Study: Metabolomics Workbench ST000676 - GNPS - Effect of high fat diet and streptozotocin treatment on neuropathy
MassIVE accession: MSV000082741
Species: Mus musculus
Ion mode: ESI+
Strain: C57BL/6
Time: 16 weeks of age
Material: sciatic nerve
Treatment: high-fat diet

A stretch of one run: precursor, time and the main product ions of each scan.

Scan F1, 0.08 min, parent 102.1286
60.0458; 100 / 102.1258; 52 / 60.0823; 13

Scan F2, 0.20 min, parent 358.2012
341.0887; 100 / 256.9603; 64 / 313.1410; 6 / 229.0359; 4

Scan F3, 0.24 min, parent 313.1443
149.0207; 100 / 91.0535; 73 / 313.1397; 59 / 205.0828; 31 / 239.0676; 4

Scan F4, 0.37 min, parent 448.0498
179.0370; 100 / 340.0421; 77 / 287.0401; 70 / 342.0392; 58 / 181.0338; 55 / 285.0426; 39 / 177.0403; 35 / 289.0340; 24 / 338.0448; 21 / 232.0394; 19

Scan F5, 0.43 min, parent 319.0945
319.0962; 100 / 138.9381; 99 / 136.9400; 67 / 220.9404; 54 / 236.9151; 31 / 218.9418; 28 / 234.9179; 8 / 274.9126; 4 / 220.9017; 4 / 122.9242; 3

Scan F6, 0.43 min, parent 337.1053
337.1050; 100 / 138.9388; 16 / 238.9127; 12 / 236.9145; 11 / 136.9394; 4 / 140.9356; 4 / 178.8727; 1 / 292.8930; 1 / 239.1046; 1 / 176.8798; 1

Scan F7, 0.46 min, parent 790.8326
605.5491; 100 / 790.8318; 57 / 316.9192; 32 / 610.8499; 25 / 594.8799; 24 / 512.8785; 23 / 496.9027; 23 / 414.8995; 18 / 332.8909; 14 / 234.9174; 13

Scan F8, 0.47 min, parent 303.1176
138.9370; 100 / 136.9396; 70 / 220.9411; 47 / 258.9327; 40 / 218.9426; 35 / 122.9245; 22 / 94.9291; 22 / 204.9229; 17 / 221.0309; 13 / 220.9029; 9

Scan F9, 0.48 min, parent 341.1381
341.1407; 100 / 176.8761; 33 / 160.9017; 18 / 114.8938; 7 / 280.9914; 3 / 281.0479; 2 / 228.0956; 2 / 309.1642; 2 / 136.9378; 1 / 239.0735; 1

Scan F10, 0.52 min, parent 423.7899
364.0651; 100 / 133.0833; 20

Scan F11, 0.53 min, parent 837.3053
425.1343; 100 / 451.1372; 67 / 837.3129; 43 / 453.1647; 26 / 423.2086; 16 / 450.1443; 5 / 437.1866; 5 / 454.1801; 5 / 423.1857; 5 / 451.2002; 5

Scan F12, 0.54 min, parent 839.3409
453.1668; 100 / 425.1359; 47 / 839.3396; 13

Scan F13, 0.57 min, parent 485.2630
485.2635; 100 / 71.0618; 31 / 425.1364; 6 / 425.1154; 4 / 283.1727; 2 / 185.0117; 2 / 387.1554; 2 / 283.1859; 2 / 365.0788; 2 / 124.9887; 2

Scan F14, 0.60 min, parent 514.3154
514.3177; 100 / 100.1135; 14 / 415.2152; 10 / 454.1714; 7 / 119.0865; 5 / 135.0800; 2 / 281.1388; 1 / 260.0642; 1 / 83.0869; 1 / 512.6812; 1

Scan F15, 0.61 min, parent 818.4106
415.2121; 100 / 432.2385; 57 / 818.4122; 38 / 387.1812; 28 / 404.2072; 20 / 119.0858; 9 / 281.1381; 5

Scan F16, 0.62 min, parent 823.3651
437.1943; 100 / 823.3658; 46 / 409.1608; 26

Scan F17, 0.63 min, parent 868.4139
454.1710; 100 / 453.1666; 98

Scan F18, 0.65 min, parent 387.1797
105.0698; 100 / 331.1298; 82 / 175.0154; 26 / 121.0648; 16 / 267.1213; 9 / 275.0665; 7 / 147.0644; 5 / 369.1673; 4 / 119.0484; 4 / 231.0770; 4

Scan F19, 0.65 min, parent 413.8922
119.0862; 100 / 397.2164; 41 / 133.0630; 35 / 88.1187; 6

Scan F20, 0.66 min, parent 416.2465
119.0856; 100 / 120.0888; 69 / 135.0801; 11 / 136.0837; 7 / 282.1425; 4 / 398.2033; 3

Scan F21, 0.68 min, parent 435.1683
418.2208; 100 / 119.0853; 26 / 120.0888; 24 / 435.1689; 19 / 417.2174; 13 / 135.0801; 10 / 136.0838; 9 / 229.0026; 8 / 121.0925; 6 / 283.1455; 5

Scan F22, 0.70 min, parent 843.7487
453.1675; 100 / 455.1667; 30 / 437.1902; 24 / 456.1681; 18 / 432.2387; 17 / 843.7377; 13 / 415.2038; 13 / 457.1792; 11 / 689.6282; 11 / 429.2310; 10

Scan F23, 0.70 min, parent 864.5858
416.2161; 100 / 415.2091; 86 / 417.2189; 70 / 432.2312; 44 / 433.2340; 37 / 453.1707; 30 / 434.2484; 26 / 297.1404; 25 / 450.2103; 24 / 450.3054; 23

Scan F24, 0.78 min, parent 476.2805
476.2811; 100 / 459.2210; 12 / 119.0862; 8 / 59.0624; 7 / 417.2185; 7 / 441.2132; 4 / 459.2671; 4 / 431.2357; 2 / 135.0785; 2 / 120.0886; 2

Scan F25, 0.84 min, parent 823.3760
437.1939; 100 / 823.3795; 68 / 409.1715; 28 / 455.1706; 4 / 453.1706; 3 / 438.1977; 3

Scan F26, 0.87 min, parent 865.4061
451.2070; 100 / 865.4114; 62 / 437.1921; 27 / 453.1678; 26 / 451.1479; 13

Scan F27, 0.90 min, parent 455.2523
455.2527; 100 / 59.0630; 37 / 453.7314; 2

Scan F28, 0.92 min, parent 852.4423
437.1941; 100 / 438.1982; 99

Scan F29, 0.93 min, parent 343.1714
163.0752; 100 / 105.0326; 24 / 302.1422; 8

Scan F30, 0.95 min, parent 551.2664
551.2652; 100 / 453.1744; 10 / 491.1372; 8 / 137.0715; 7 / 506.2274; 5 / 59.0637; 4 / 469.2043; 3 / 453.1377; 3 / 513.1691; 2 / 421.1812; 2
